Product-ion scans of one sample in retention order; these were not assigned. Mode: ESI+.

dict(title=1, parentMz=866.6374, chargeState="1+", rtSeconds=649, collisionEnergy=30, peaks={183.0610: 54, 184.0732: 999, 255.8260: 57, 327.2876: 76, 611.5056: 95, 835.2286: 68})

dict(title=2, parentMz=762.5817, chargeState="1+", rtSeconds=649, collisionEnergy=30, peaks={104.1077: 49, 120.9665: 174, 164.0078: 205, 184.0731: 999, 185.0766: 403, 186.0774: 437, 187.0807: 133, 473.5073: 43, 599.5052: 81, 621.4856: 290, 622.4913: 75})

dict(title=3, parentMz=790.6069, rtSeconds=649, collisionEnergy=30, peaks={137.0577: 114, 184.0737: 999, 341.1808: 196, 374.7875: 107})

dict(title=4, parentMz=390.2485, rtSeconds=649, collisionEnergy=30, peaks={57.0699: 142, 149.0233: 999, 223.1024: 156, 287.6987: 129})

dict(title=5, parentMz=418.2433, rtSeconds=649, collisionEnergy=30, peaks={123.0805: 999, 237.1086: 728, 255.7539: 662, 255.9556: 757, 404.8058: 774})

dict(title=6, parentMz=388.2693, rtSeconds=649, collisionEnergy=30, peaks={63.0826: 382, 88.1120: 999, 200.7658: 371, 254.0739: 381, 287.1206: 427})

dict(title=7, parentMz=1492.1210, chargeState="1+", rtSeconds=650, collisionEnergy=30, peaks={184.0732: 999, 185.0764: 95, 196.1964: 31, 261.9838: 31, 327.2906: 84, 339.2865: 53, 421.3349: 30, 599.5034: 299, 611.5027: 279, 612.5099: 33, 921.1195: 31, 1297.3174: 35})

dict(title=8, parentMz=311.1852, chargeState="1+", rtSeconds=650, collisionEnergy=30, peaks={60.7403: 889, 129.3503: 961, 138.0294: 999, 189.7057: 972})

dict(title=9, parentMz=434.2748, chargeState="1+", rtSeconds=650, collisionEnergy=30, peaks={59.2007: 927, 102.1463: 999, 212.6833: 990, 312.1198: 894})

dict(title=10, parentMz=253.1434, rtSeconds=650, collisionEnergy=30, peaks={53.8473: 808, 54.6700: 968, 57.8661: 999, 94.1880: 896, 110.2778: 956, 162.9089: 911})

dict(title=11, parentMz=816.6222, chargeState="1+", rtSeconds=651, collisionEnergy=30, peaks={86.0964: 20, 117.1535: 12, 125.0011: 13, 146.9818: 12, 152.9087: 11, 184.0732: 999, 185.0783: 12, 322.8324: 13, 369.2171: 14, 572.3904: 12, 611.5064: 12, 758.5701: 65})

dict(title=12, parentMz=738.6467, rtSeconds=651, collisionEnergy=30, peaks={83.0925: 11, 86.0964: 24, 160.9237: 12, 184.0731: 999})

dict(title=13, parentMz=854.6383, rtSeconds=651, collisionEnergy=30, peaks={102.1278: 79, 184.0731: 999, 247.1678: 54, 318.6833: 63})

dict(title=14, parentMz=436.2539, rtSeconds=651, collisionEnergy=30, peaks={79.8921: 281, 149.0231: 999, 190.9345: 308, 193.0495: 304, 387.3954: 315})

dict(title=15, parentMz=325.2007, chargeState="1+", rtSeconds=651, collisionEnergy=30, peaks={51.1203: 908, 131.3546: 888, 140.2392: 999, 159.2984: 828})

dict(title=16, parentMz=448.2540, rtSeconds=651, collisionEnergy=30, peaks={77.0065: 300, 88.1121: 999, 151.1120: 370, 248.0940: 299, 438.9235: 318})

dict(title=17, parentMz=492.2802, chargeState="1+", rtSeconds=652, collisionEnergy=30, peaks={63.8497: 808, 102.1275: 791, 114.5692: 699, 124.2525: 850, 136.4470: 868, 157.2243: 749, 159.6839: 999, 236.0002: 895})

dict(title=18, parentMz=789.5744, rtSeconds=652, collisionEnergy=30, peaks={137.9933: 420, 184.0746: 999, 274.7438: 490, 275.9464: 531, 301.2379: 497, 341.1775: 706, 694.4835: 502})

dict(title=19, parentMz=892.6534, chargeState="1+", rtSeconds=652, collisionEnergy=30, peaks={184.0731: 999, 185.0766: 29, 320.0820: 22, 834.6111: 66})

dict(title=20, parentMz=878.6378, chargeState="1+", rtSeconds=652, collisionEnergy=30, peaks={184.0523: 49, 184.0730: 999, 525.2955: 26, 820.5906: 56})

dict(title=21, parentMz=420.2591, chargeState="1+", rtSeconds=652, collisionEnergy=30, peaks={71.9021: 999, 115.0773: 737, 123.9976: 983, 255.8727: 786, 365.3437: 880})

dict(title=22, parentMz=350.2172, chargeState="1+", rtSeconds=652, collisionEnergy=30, peaks={84.7986: 801, 95.2974: 858, 119.7559: 761, 162.5327: 790, 214.4521: 887, 228.3182: 999, 274.8603: 843, 322.7027: 870})

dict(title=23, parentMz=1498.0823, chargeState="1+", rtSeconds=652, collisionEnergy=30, peaks={184.0729: 999, 208.7898: 109, 339.9693: 126, 530.0938: 111, 545.7424: 101, 717.7468: 101})

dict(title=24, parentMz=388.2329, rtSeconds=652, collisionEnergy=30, peaks={88.1120: 999, 123.0802: 440, 147.9394: 471, 384.2052: 443})

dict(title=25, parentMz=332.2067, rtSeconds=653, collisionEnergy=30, peaks={52.4951: 869, 86.8251: 820, 88.1121: 999, 110.0682: 820, 177.3916: 747, 277.6031: 726})

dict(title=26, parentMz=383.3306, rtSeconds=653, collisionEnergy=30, peaks={60.6742: 239, 214.9855: 248, 365.2975: 216, 383.3303: 999})

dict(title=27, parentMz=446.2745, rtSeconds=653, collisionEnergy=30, peaks={70.2343: 416, 75.3751: 429, 88.1120: 999, 96.9078: 414, 121.3000: 421, 128.5939: 459, 158.6902: 448})

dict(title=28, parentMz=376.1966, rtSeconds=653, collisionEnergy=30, peaks={93.3780: 726, 97.0648: 691, 101.0591: 999, 148.6334: 659, 246.7200: 757})

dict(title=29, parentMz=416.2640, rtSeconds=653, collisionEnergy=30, peaks={62.4881: 829, 62.6051: 809, 88.1119: 999, 193.2512: 937})

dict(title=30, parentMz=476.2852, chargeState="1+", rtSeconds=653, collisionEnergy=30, peaks={85.1471: 995, 88.1123: 999, 246.0526: 985, 268.1211: 995})

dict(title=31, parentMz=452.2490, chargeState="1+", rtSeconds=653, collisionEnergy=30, peaks={53.2299: 649, 103.1652: 629, 121.7496: 660, 215.2402: 736, 239.1508: 999, 263.2311: 692})

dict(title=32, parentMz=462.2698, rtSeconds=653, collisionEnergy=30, peaks={88.1120: 999, 107.9736: 745})

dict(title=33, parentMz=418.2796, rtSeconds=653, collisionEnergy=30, peaks={175.0956: 998, 183.0227: 939, 196.9589: 923, 281.1851: 845, 305.9508: 900, 352.8053: 999, 386.6559: 975})

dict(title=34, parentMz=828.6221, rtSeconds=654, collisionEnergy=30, peaks={99.0204: 43, 184.0730: 999, 185.0751: 47, 190.1103: 42, 324.3974: 46, 645.4841: 52, 770.5576: 42})

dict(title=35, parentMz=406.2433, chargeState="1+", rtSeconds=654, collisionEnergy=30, peaks={56.6302: 893, 58.1444: 848, 107.2283: 855, 119.5596: 821, 164.9198: 800, 203.4575: 999, 232.5328: 863})

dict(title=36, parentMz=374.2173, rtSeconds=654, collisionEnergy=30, peaks={64.2682: 999, 64.4747: 803, 72.8675: 808, 80.7307: 907, 90.9594: 908, 93.4734: 991, 93.6057: 808, 115.9135: 793, 139.5922: 898, 174.5503: 827})

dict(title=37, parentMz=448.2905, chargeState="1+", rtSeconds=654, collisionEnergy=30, peaks={64.9061: 416, 88.1117: 999, 190.0287: 430, 412.3564: 456})

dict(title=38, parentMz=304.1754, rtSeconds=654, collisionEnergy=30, peaks={59.6400: 950, 77.6993: 894, 149.5930: 999, 205.2934: 867})

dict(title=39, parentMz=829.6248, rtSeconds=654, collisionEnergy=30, peaks={123.8652: 55, 146.9817: 558, 178.9477: 63, 184.0731: 660, 185.0784: 54, 194.0140: 59, 625.5209: 141, 647.5010: 999, 771.4879: 384})

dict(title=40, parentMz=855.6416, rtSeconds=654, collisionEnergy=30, peaks={146.9818: 675, 184.0730: 999, 185.0765: 170, 195.7952: 105, 394.0413: 107, 651.5359: 197, 673.5157: 835, 797.5139: 262})

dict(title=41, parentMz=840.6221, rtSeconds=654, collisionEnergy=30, peaks={99.0049: 47, 184.0730: 999, 203.1049: 42, 782.5598: 74})

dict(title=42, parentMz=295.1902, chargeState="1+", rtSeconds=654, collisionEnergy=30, peaks={69.5178: 900, 95.0842: 886, 123.0819: 935, 124.4769: 999, 197.7608: 922, 278.8516: 867})

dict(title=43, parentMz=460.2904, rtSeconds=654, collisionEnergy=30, peaks={104.9635: 498, 119.0856: 588, 135.0788: 462, 159.0644: 999, 211.0935: 463, 383.3152: 710})

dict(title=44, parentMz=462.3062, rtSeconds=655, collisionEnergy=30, peaks={87.0290: 999, 99.0441: 957, 297.8595: 754, 390.8786: 779})

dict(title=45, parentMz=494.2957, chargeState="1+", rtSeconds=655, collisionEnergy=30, peaks={103.2492: 999, 247.3358: 894, 305.4873: 974})

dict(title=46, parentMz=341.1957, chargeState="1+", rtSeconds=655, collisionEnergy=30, peaks={74.6342: 709, 97.0640: 999, 292.9249: 771, 313.5686: 764})

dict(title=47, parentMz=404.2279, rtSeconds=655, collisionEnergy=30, peaks={54.3046: 726, 55.3738: 692, 66.0368: 665, 88.1121: 999, 123.6193: 743, 174.8282: 645})

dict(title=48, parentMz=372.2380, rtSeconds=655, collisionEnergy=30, peaks={55.3371: 799, 74.7693: 954, 86.6235: 784, 93.2020: 999, 166.7992: 792, 233.9138: 881, 327.2634: 822})

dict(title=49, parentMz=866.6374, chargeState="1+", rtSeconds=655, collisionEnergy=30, peaks={109.1015: 10, 125.0005: 16, 184.0731: 999, 185.0769: 16, 245.1125: 10, 463.0935: 11, 522.7899: 12, 611.4993: 25, 808.5823: 44})

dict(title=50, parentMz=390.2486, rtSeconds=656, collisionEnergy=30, peaks={60.9722: 102, 71.0857: 113, 149.0230: 999, 384.1309: 97})

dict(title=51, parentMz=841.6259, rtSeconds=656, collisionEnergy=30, peaks={95.0855: 38, 146.9818: 642, 184.0729: 653, 185.0757: 56, 189.9383: 42, 255.9744: 44, 269.7034: 43, 300.1912: 46, 353.3044: 98, 637.5206: 134, 659.5004: 999, 783.4861: 330})

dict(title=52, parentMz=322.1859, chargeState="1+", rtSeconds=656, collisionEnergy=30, peaks={55.0782: 999, 111.0799: 890, 141.8370: 782, 145.9875: 788})

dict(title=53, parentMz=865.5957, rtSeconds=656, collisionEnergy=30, peaks={109.1007: 68, 127.8418: 59, 184.0730: 999, 195.1383: 100, 291.3361: 52, 808.5825: 92})

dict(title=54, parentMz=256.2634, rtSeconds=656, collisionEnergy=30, peaks={58.5613: 139, 91.4419: 132, 94.4984: 139, 256.2631: 999})

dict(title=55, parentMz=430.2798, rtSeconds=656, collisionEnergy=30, peaks={60.8098: 873, 74.3842: 987, 146.2927: 833, 195.2615: 898, 229.7370: 999, 244.5433: 922})

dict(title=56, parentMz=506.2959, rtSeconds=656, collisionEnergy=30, peaks={88.1122: 999, 97.0646: 819, 143.9446: 621, 321.6922: 701, 381.2553: 811})

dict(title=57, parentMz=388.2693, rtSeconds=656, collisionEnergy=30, peaks={51.2048: 303, 51.7366: 332, 73.4199: 354, 74.0053: 349, 88.1118: 999, 90.8431: 357, 230.1879: 373})

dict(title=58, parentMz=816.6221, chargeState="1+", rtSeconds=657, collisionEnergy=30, peaks={166.9797: 47, 184.0729: 999, 392.0113: 39, 758.5714: 71})

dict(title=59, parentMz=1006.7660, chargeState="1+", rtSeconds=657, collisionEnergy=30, peaks={123.1173: 99, 166.1595: 76, 184.1693: 605, 202.1083: 85, 283.2619: 96, 302.1968: 69, 340.3212: 794, 385.2712: 211, 422.4005: 74, 623.4965: 383, 705.5771: 179, 839.0435: 66, 906.6788: 139, 1006.7634: 999})

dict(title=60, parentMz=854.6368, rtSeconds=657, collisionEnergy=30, peaks={178.8988: 77, 184.0731: 999, 270.9568: 78, 317.3939: 74, 830.0521: 82})

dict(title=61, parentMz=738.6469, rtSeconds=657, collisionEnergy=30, peaks={86.9109: 33, 184.0731: 999, 249.8246: 31, 367.8146: 36, 717.7876: 38})

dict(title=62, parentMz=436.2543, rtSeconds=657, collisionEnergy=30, peaks={82.5016: 272, 149.0234: 999, 166.2837: 209, 353.5770: 211})

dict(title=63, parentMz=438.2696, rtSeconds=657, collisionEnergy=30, peaks={53.0351: 802, 53.9965: 736, 58.0436: 837, 87.0851: 765, 89.0595: 999, 107.0697: 752, 203.7752: 843, 254.9059: 780, 341.2501: 740})

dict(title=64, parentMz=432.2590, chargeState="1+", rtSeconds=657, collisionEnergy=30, peaks={52.0622: 597, 63.9809: 496, 88.1122: 999, 162.1970: 503, 328.2473: 536})

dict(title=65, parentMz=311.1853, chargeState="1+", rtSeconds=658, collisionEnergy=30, peaks={63.3151: 882, 105.0019: 948, 210.5618: 999})

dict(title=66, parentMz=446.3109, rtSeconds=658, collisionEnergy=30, peaks={70.7465: 661, 88.1119: 999, 121.8350: 799, 133.5909: 806, 147.7049: 696, 272.6520: 704})

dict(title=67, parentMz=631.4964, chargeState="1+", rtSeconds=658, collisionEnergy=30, peaks={242.9672: 75, 418.2484: 204, 474.3130: 999, 475.3184: 102, 496.1328: 85, 530.3752: 880, 531.3826: 107, 584.4578: 85, 586.4384: 555})

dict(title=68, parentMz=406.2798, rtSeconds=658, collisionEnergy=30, peaks={57.9576: 849, 88.1123: 999, 117.0554: 670, 316.8527: 765})

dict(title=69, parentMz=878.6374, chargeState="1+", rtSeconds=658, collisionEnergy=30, peaks={101.0474: 10, 184.0731: 999, 358.3000: 11, 820.5922: 47, 868.3640: 12})

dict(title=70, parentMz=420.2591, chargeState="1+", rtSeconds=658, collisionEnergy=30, peaks={74.0314: 858, 79.0815: 889, 97.8959: 810, 137.1344: 999, 144.1870: 834, 149.8779: 831, 168.0724: 800, 247.8855: 838, 250.9996: 829, 256.8072: 790, 290.0300: 815, 300.0957: 868, 321.0304: 948, 369.9750: 892})

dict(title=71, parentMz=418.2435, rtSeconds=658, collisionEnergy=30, peaks={52.5092: 928, 58.2100: 811, 66.6296: 999, 243.8818: 911})

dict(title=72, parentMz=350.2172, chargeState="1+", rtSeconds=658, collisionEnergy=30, peaks={52.7742: 990, 57.7504: 845, 60.0178: 879, 82.4172: 796, 221.5829: 898, 347.1999: 999})

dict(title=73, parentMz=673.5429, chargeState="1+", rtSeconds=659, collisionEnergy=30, peaks={80.5471: 42, 86.4111: 36, 88.1119: 999, 168.8638: 37, 305.5576: 39, 408.0081: 37})

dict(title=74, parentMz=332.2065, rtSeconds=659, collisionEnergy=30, peaks={64.9173: 955, 77.3420: 927, 143.5396: 973, 309.6500: 999})

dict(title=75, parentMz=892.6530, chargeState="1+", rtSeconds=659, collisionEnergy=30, peaks={105.5708: 238, 106.5053: 252, 109.5656: 276, 124.5836: 227, 184.0736: 999, 810.7956: 249})

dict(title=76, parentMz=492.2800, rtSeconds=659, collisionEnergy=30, peaks={71.3737: 999, 187.0021: 928})

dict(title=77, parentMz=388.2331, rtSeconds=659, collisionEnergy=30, peaks={52.0214: 515, 82.0359: 560, 88.1120: 999, 169.0560: 485, 185.2112: 492, 205.9866: 611, 218.9901: 482})

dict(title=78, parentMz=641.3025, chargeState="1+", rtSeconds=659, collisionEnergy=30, peaks={71.1382: 763, 86.9516: 988, 91.8669: 999, 98.6884: 774, 300.6823: 905})

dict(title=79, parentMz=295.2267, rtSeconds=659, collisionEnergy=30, peaks={50.2369: 892, 63.0869: 999, 63.3942: 893, 67.8102: 918, 125.2721: 771, 141.8412: 834, 216.6508: 933})

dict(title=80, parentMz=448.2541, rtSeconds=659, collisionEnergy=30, peaks={53.8933: 941, 55.9038: 839, 81.0734: 833, 88.1125: 999, 95.8559: 769})

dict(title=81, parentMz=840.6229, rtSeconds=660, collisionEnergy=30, peaks={144.8592: 112, 184.0733: 999, 250.1843: 126, 595.8359: 121, 731.9725: 127})

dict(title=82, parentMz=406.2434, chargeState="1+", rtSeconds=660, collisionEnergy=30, peaks={56.5132: 801, 92.8711: 902, 222.3911: 930, 222.5218: 907, 371.9461: 999})

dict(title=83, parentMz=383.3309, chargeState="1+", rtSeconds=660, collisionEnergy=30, peaks={57.7121: 198, 97.3316: 192, 103.2655: 206, 293.3925: 215, 383.3280: 999})

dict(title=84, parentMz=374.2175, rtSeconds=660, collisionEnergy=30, peaks={52.0576: 910, 58.1002: 999, 204.5398: 898})

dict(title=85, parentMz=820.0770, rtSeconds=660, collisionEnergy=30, peaks={86.0962: 31, 124.9996: 17, 184.0733: 999})

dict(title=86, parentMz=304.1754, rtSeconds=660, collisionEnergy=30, peaks={53.3630: 845, 60.8815: 872, 95.3163: 877, 140.1315: 999, 157.8250: 922})

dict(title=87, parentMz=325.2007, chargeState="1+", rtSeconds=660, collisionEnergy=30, peaks={55.2792: 825, 57.6640: 869, 84.1708: 851, 123.0801: 999})

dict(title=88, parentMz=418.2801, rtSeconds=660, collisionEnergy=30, peaks={51.5703: 935, 61.8130: 838, 80.9772: 999, 170.7099: 956, 311.6619: 971})

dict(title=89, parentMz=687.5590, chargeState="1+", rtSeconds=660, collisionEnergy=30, peaks={102.1275: 999, 168.8507: 95, 271.1873: 98, 483.7820: 106})

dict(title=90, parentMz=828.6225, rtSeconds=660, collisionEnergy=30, peaks={96.1051: 151, 150.7908: 133, 184.0730: 999})

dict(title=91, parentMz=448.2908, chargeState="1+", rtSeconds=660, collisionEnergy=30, peaks={68.4876: 999, 153.3917: 925, 163.5022: 946})

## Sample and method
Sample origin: Caenorhabditis elegans
Instrument: Thermo Orbitrap ID-X Tribrid
Time: day 1 adult
Genotype: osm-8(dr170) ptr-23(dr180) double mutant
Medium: NGM plates with OP50, 51 mM NaCl
Method: positive mode lipidomics, C18
Material: whole worms (day 1 adults)
Sample: sample source: C.Elegans tissue
Study: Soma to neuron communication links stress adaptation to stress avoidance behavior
